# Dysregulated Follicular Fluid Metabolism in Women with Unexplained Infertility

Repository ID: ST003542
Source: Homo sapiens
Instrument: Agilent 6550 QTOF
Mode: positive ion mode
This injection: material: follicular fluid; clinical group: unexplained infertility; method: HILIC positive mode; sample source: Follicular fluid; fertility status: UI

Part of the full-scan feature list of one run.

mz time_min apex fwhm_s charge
240.1195 4.40 4.9e3 38 -
289.1194 4.40 4.1e3 64 -
429.1267 4.40 4.0e3 16 -
460.2633 4.40 3.8e3 38 -
280.1367 4.40 3.7e3 89 -
708.4976 4.40 3.5e3 51 -
195.1202 4.40 3.3e3 120 -
196.1315 4.40 3.2e3 33 -
115.0854 4.40 2.8e3 26 -
101.0718 4.40 2.5e3 51 -
149.0231 4.40 2.3e3 63 -
126.0533 4.40 2.2e3 38 -
391.2797 4.40 1.8e3 65 -
138.0998 4.40 1.8e3 72 -
216.1322 4.40 1.7e3 25 -
311.1242 4.40 1.7e3 26 -
610.6148 4.40 1.6e3 38 -
408.3640 4.40 1.5e3 140 -
243.1346 4.40 1.5e3 38 -
171.1479 4.45 7.6e3 68 -
175.0881 4.45 7.2e3 46 -
302.2288 4.45 5.7e3 30 -
156.1365 4.45 4.8e3 87 -
328.2451 4.45 4.3e3 22 -
361.0909 4.45 4.1e3 21 -
380.1845 4.45 3.8e3 56 -
239.1449 4.45 3.2e3 128 -
340.2472 4.45 2.9e3 22 -
760.5764 4.45 2.8e3 30 -
469.1296 4.45 2.8e3 17 -
454.1225 4.45 2.6e3 17 -
226.1347 4.45 2.5e3 68 -
164.1259 4.45 2.1e3 35 -
338.2271 4.45 2.1e3 17 -
179.0824 4.45 1.9e3 68 -
355.1642 4.45 1.8e3 48 -
150.0887 4.45 1.7e3 17 -
283.1290 4.55 7.6e3 46 -
333.1056 4.55 6.5e3 76 -
368.1811 4.55 6.4e3 63 -
774.5926 4.55 5.7e3 30 1
354.1665 4.55 5.6e3 55 -
272.0838 4.55 5.4e3 46 -
210.1326 4.55 5.0e3 46 -
119.0863 4.55 4.9e3 98 -
176.0724 4.55 4.5e3 21 -
276.0873 4.55 4.5e3 65 -
218.0830 4.55 4.2e3 51 -
323.1730 4.55 4.1e3 50 -
721.6381 4.55 4.1e3 17 -
758.5616 4.55 4.0e3 20 -
256.0982 4.55 3.8e3 89 -
295.1303 4.55 3.7e3 64 -
772.5813 4.55 3.6e3 22 -
800.6090 4.55 3.4e3 30 -
142.0945 4.55 3.3e3 68 -
111.0786 4.55 3.1e3 246 -
234.1131 4.55 3.0e3 17 -
127.0840 4.55 2.8e3 46 -
366.1727 4.55 2.7e3 68 -
191.0722 4.55 2.7e3 42 -
437.2377 4.55 2.6e3 60 -
269.1037 4.55 2.5e3 68 -
152.0692 4.55 2.4e3 114 -
218.2087 4.55 2.2e3 113 -
277.1157 4.55 2.1e3 71 -
409.2070 4.55 2.1e3 26 -
388.1455 4.55 2.1e3 73 -
346.1758 4.55 2.1e3 84 -
382.1973 4.55 2.1e3 68 -
358.2548 4.55 2.1e3 17 -
476.3020 4.55 2.0e3 145 -
145.0999 4.55 1.9e3 68 -
433.2068 4.55 1.9e3 72 -
440.1291 4.55 1.8e3 17 -
242.1268 4.60 7.5e3 91 -
352.1863 4.60 7.5e3 64 -
423.2228 4.60 6.6e3 68 -
265.1186 4.60 5.7e3 59 -
184.1217 4.60 5.6e3 106 -
364.1866 4.60 5.4e3 73 -
471.0888 4.60 5.2e3 22 -
309.1454 4.60 5.0e3 72 -
746.5602 4.60 4.9e3 25 1
224.1278 4.60 4.7e3 42 -
129.1371 4.60 4.6e3 41 -
159.0447 4.60 4.5e3 72 -
311.1606 4.60 3.9e3 60 -
254.1045 4.60 3.7e3 29 -
242.1453 4.60 3.5e3 19 -
100.1107 4.60 3.5e3 72 -
397.2078 4.60 3.3e3 46 -
326.1720 4.60 3.2e3 42 -
407.1918 4.60 3.1e3 67 -
140.1153 4.60 2.7e3 84 -
337.1599 4.60 2.4e3 59 -
439.2180 4.60 2.1e3 60 -
347.1213 4.60 2.0e3 68 -
353.2256 4.60 2.0e3 22 -
241.1458 4.68 8.2e3 89 -
298.1781 4.68 6.5e3 24 -
495.2906 4.68 6.3e3 27 -
509.3151 4.68 6.1e3 67 -
424.2568 4.68 5.7e3 19 -
421.2073 4.68 5.4e3 81 -
454.2754 4.68 5.3e3 97 -
440.2505 4.68 5.3e3 19 -
438.2708 4.68 5.3e3 19 -
265.0475 4.68 5.0e3 19 -
566.3231 4.68 4.5e3 27 -
393.2122 4.68 4.1e3 53 -
324.1936 4.68 4.1e3 24 -
253.1074 4.68 4.0e3 33 -
580.3467 4.68 3.7e3 16 -
197.1367 4.68 3.5e3 67 -
278.0425 4.68 3.3e3 76 -
452.2498 4.68 3.2e3 33 -
213.1678 4.68 3.0e3 49 -
281.1482 4.68 2.9e3 25 -
348.1543 4.68 2.9e3 71 -
333.1791 4.68 2.8e3 110 -
419.1909 4.68 2.7e3 55 -
411.2239 4.68 2.5e3 42 -
419.2279 4.68 2.5e3 67 -
209.1737 4.68 2.4e3 96 -
268.1717 4.68 2.2e3 62 -
340.1887 4.68 2.2e3 33 -
348.1909 4.68 1.8e3 38 -
152.1146 4.68 1.8e3 81 -
405.2124 4.74 7.9e3 51 1
701.4033 4.74 7.6e3 30 1
228.1796 4.74 7.3e3 67 -
199.1530 4.74 6.9e3 38 -
542.3173 4.74 6.9e3 33 1
212.1840 4.74 6.5e3 56 -
139.0485 4.74 6.5e3 33 -
480.3391 4.74 6.3e3 19 -
365.2165 4.74 5.6e3 31 -
322.1754 4.74 5.6e3 55 -
351.2025 4.74 5.4e3 67 -
422.2386 4.74 5.4e3 24 -
207.1830 4.74 5.1e3 37 -
436.2517 4.74 5.0e3 64 -
619.3487 4.74 4.5e3 16 -
462.2313 4.74 4.4e3 24 -
574.3314 4.74 4.4e3 34 -
554.3285 4.74 4.3e3 59 -
184.0709 4.74 4.2e3 16 -
517.2732 4.74 4.1e3 11 -
114.8913 4.74 4.1e3 43 -
476.2487 4.74 3.9e3 62 -
554.3632 4.74 3.6e3 55 -
270.1891 4.74 2.9e3 49 -
576.3493 4.74 2.5e3 16 -
256.1729 4.74 2.5e3 38 -
377.2234 4.74 2.5e3 41 -
274.1976 4.74 2.4e3 16 -
282.1877 4.74 1.9e3 71 -
547.2793 4.74 1.7e3 16 -
603.5169 4.81 8.0e3 38 1
240.1775 4.81 5.6e3 24 -
491.2964 4.81 5.4e3 51 1
233.2422 4.81 5.1e3 74 -
242.1947 4.81 4.4e3 82 -
489.2802 4.81 3.6e3 55 -
376.2330 4.81 3.4e3 16 -
356.2728 4.81 3.1e3 76 -
169.1417 4.81 2.7e3 25 -
254.1935 4.81 2.5e3 74 -
570.3508 4.81 2.3e3 16 -
142.0632 4.86 6.0e3 16 -
252.9666 4.86 3.9e3 47 -
420.2617 4.86 3.4e3 51 -
398.2250 4.86 3.3e3 51 -
459.3020 4.86 3.1e3 71 -
489.3129 4.86 2.9e3 71 -
340.2778 4.86 2.1e3 38 -
473.3130 4.86 2.1e3 63 -
584.3044 4.95 6.7e3 16 -
324.0919 4.95 6.5e3 22 -
606.2987 4.95 5.8e3 38 -
510.3440 4.95 5.6e3 27 -
478.3225 4.95 3.7e3 28 -
505.2057 4.95 3.1e3 37 -
533.3383 4.95 2.9e3 59 -
280.8156 4.95 2.4e3 26 -
852.5747 4.95 2.2e3 30 -
350.0819 4.95 1.9e3 26 -
475.2175 5.00 7.6e3 16 -
482.3177 5.00 6.4e3 28 -
577.3763 5.00 6.3e3 43 -
342.1667 5.00 5.2e3 22 -
661.3438 5.00 4.2e3 39 -
164.9327 5.00 4.0e3 22 -
523.2486 5.00 3.8e3 43 -
478.2092 5.00 3.3e3 43 -
482.3512 5.00 3.1e3 34 -
663.3422 5.00 2.8e3 22 -
593.2905 5.00 2.8e3 30 -
604.2849 5.00 2.6e3 17 -
507.2042 5.00 2.4e3 24 -
677.3410 5.00 2.3e3 27 -
846.4599 5.00 2.0e3 22 -
549.3476 5.00 2.0e3 43 -
649.3426 5.07 6.6e3 43 -
339.3697 5.07 5.5e3 30 -
706.3739 5.07 4.9e3 26 -
407.1692 5.07 4.8e3 47 -
590.3078 5.07 4.7e3 34 -
704.3866 5.07 4.5e3 40 -
336.0670 5.07 4.1e3 17 -
720.3800 5.07 3.9e3 39 -
647.3313 5.07 3.7e3 39 -
775.4215 5.07 3.1e3 31 -
274.8704 5.07 3.1e3 34 -
834.4592 5.07 3.1e3 34 -
761.4077 5.07 3.1e3 30 -
619.3876 5.07 2.7e3 51 -
533.2471 5.07 2.6e3 31 -
732.3812 5.07 2.3e3 22 -
691.3733 5.07 2.3e3 23 -
789.4333 5.07 1.9e3 17 -
832.4680 5.07 1.8e3 19 -
507.2712 5.17 6.4e3 27 -
336.1319 5.17 5.7e3 47 -
292.8425 5.17 5.3e3 31 -
542.7257 5.17 4.6e3 31 -
440.1273 5.17 4.2e3 25 -
458.7669 5.17 4.0e3 31 -
493.3103 5.17 3.3e3 59 -
606.3780 5.17 2.7e3 30 -
544.7239 5.17 2.5e3 22 -
777.4232 5.17 2.4e3 25 -
332.2047 5.17 2.2e3 30 -
453.2073 5.17 2.2e3 34 -
442.7914 5.17 1.9e3 25 -
550.3303 5.24 7.9e3 59 -
576.2935 5.24 6.5e3 35 1
463.3007 5.24 6.4e3 59 1
255.2260 5.24 6.2e3 74 -
763.4203 5.24 5.1e3 40 -
633.3534 5.24 4.3e3 34 -
535.3393 5.24 3.1e3 25 -
415.2757 5.24 2.4e3 63 -
818.4671 5.24 2.4e3 30 -
678.3693 5.32 8.4e3 34 1
579.3553 5.32 7.9e3 35 1
592.2860 5.32 7.8e3 47 -
422.2160 5.32 7.2e3 32 -
256.1505 5.32 6.1e3 36 -
619.3383 5.32 5.6e3 32 -
285.2363 5.32 5.0e3 39 -
690.3717 5.32 4.4e3 40 -
676.4064 5.32 4.1e3 51 -
564.3501 5.32 3.2e3 25 -
747.4331 5.32 2.9e3 32 -
678.4265 5.32 2.6e3 47 -
849.5182 5.32 2.1e3 27 -
420.1170 5.32 2.1e3 23 -
692.3852 5.38 7.4e3 38 -
593.3734 5.38 7.0e3 56 -
621.3551 5.38 6.8e3 32 -
522.2511 5.38 6.0e3 43 -
650.3857 5.38 5.7e3 36 1
214.8475 5.38 5.5e3 33 -
370.2313 5.38 5.3e3 36 -
664.4070 5.38 5.2e3 51 1
749.4082 5.38 5.2e3 40 1
662.3868 5.38 4.1e3 47 -
735.4362 5.38 3.6e3 43 -
650.4274 5.38 3.6e3 47 -
607.3866 5.38 3.6e3 71 -
567.3549 5.38 3.6e3 46 -
299.1925 5.38 3.5e3 34 -
503.3240 5.38 3.2e3 38 -
792.4492 5.38 3.2e3 27 -
806.4684 5.38 3.1e3 34 -
299.2143 5.38 3.1e3 59 -
733.4154 5.38 3.0e3 34 -
790.4849 5.38 2.7e3 47 -
250.8047 5.38 2.6e3 17 -
404.1221 5.38 2.4e3 56 -
833.5191 5.38 2.4e3 23 -
733.4646 5.38 2.4e3 40 -
475.3043 5.38 2.2e3 63 -
804.4502 5.38 2.2e3 32 -
436.2868 5.38 2.1e3 56 -
418.1373 5.38 2.1e3 59 -
140.1147 5.38 1.7e3 25 -
413.2636 5.45 7.5e3 43 -
327.1879 5.45 6.8e3 51 -
410.2745 5.45 6.8e3 68 -
591.3615 5.45 6.4e3 51 -
126.1262 5.45 6.2e3 43 -
565.3768 5.45 6.1e3 51 -
622.3893 5.45 6.1e3 32 -
605.3751 5.45 5.8e3 55 -
707.4506 5.45 5.3e3 36 1
451.2995 5.45 5.2e3 36 -
648.4139 5.45 5.0e3 47 1
214.2002 5.45 5.0e3 63 -
422.2352 5.45 4.8e3 43 -
721.4148 5.45 4.7e3 31 -
635.4013 5.45 4.0e3 72 -
719.4481 5.45 4.0e3 44 1
778.4843 5.45 3.5e3 44 -
311.1955 5.45 3.5e3 43 -
494.3404 5.45 3.3e3 41 -
407.1912 5.45 3.3e3 41 -
705.4325 5.45 3.3e3 38 -
721.4645 5.45 3.3e3 36 -
482.3127 5.45 3.2e3 29 -
560.3167 5.45 3.1e3 21 -
762.4887 5.45 3.1e3 31 -
532.3226 5.45 3.1e3 47 -
679.4420 5.45 3.0e3 51 -
537.3477 5.45 2.9e3 59 -
603.3584 5.45 2.9e3 51 -
307.1646 5.45 2.8e3 114 -
750.4918 5.45 2.8e3 25 -
662.4284 5.45 2.7e3 43 -
568.3520 5.45 2.6e3 17 -
450.2862 5.45 2.6e3 36 -
737.4647 5.45 2.6e3 55 -
546.3375 5.45 2.5e3 27 -
504.3246 5.45 2.4e3 55 -
440.3400 5.45 2.3e3 21 -
861.5144 5.45 2.2e3 27 -
705.4709 5.45 2.2e3 25 -
608.4168 5.45 2.2e3 21 -
654.4269 5.53 8.3e3 42 1
541.3766 5.53 7.9e3 45 -
147.1592 5.53 7.4e3 38 -
636.4143 5.53 7.2e3 40 1
540.3492 5.53 7.2e3 59 -
146.1635 5.53 7.1e3 39 -
612.4136 5.53 6.6e3 21 -
328.2783 5.53 6.6e3 51 -
467.2951 5.53 6.2e3 59 -
441.2728 5.53 6.2e3 67 -
581.3735 5.53 6.0e3 55 1
539.3582 5.53 6.0e3 29 -
538.3341 5.53 6.0e3 59 -
169.1419 5.53 6.0e3 46 -
218.1954 5.53 5.7e3 48 -
725.4632 5.53 5.6e3 42 -
553.3703 5.53 5.6e3 25 -
190.2001 5.53 5.4e3 71 -
597.3706 5.53 5.4e3 63 -
510.3345 5.53 5.3e3 39 1
595.3875 5.53 5.3e3 71 -
484.3051 5.53 5.3e3 40 -
468.3177 5.53 5.3e3 29 -
638.4257 5.53 5.2e3 42 -
437.2839 5.53 5.2e3 29 -
683.4513 5.53 5.0e3 29 -
524.3470 5.53 4.7e3 41 1
425.2828 5.53 4.7e3 36 -
695.4507 5.53 4.5e3 52 -
652.4099 5.53 4.4e3 71 -
666.4257 5.53 4.4e3 63 -
709.4642 5.53 4.3e3 48 -
385.2983 5.53 4.3e3 48 -
365.2116 5.53 4.2e3 25 -
399.3143 5.53 4.0e3 61 -
453.3145 5.53 3.7e3 25 -
257.2447 5.53 3.4e3 29 -
411.2733 5.53 3.4e3 68 -
371.3198 5.53 3.4e3 41 -
256.1729 5.53 3.4e3 33 -
668.4300 5.53 3.2e3 29 -
506.3410 5.53 3.2e3 63 -
691.4557 5.53 3.2e3 31 -
620.4183 5.53 3.2e3 31 -
357.3047 5.53 3.2e3 45 -
780.5039 5.53 3.1e3 31 -
606.3894 5.53 3.0e3 17 -
354.2316 5.53 2.9e3 39 -
598.3830 5.53 2.6e3 25 -
555.3475 5.53 2.6e3 21 -
442.3561 5.53 2.5e3 17 -
752.4958 5.53 2.5e3 21 -
384.7568 5.53 2.4e3 16 -
297.2357 5.53 2.4e3 41 -
723.4597 5.53 2.4e3 48 -
366.1937 5.53 2.3e3 29 -
495.3082 5.53 2.3e3 29 -
724.4750 5.53 2.3e3 21 -
418.2747 5.53 2.3e3 16 -
289.1188 5.53 2.2e3 25 -
561.3587 5.53 2.2e3 21 -
346.2892 5.53 2.2e3 29 -
417.2697 5.53 2.2e3 48 -
739.4760 5.53 2.1e3 47 -
439.2872 5.53 2.1e3 25 -
414.2612 5.53 2.1e3 29 -
389.7512 5.53 2.0e3 35 -
353.2270 5.53 2.0e3 24 -
432.2747 5.53 1.9e3 25 -
275.2525 5.53 1.9e3 17 -
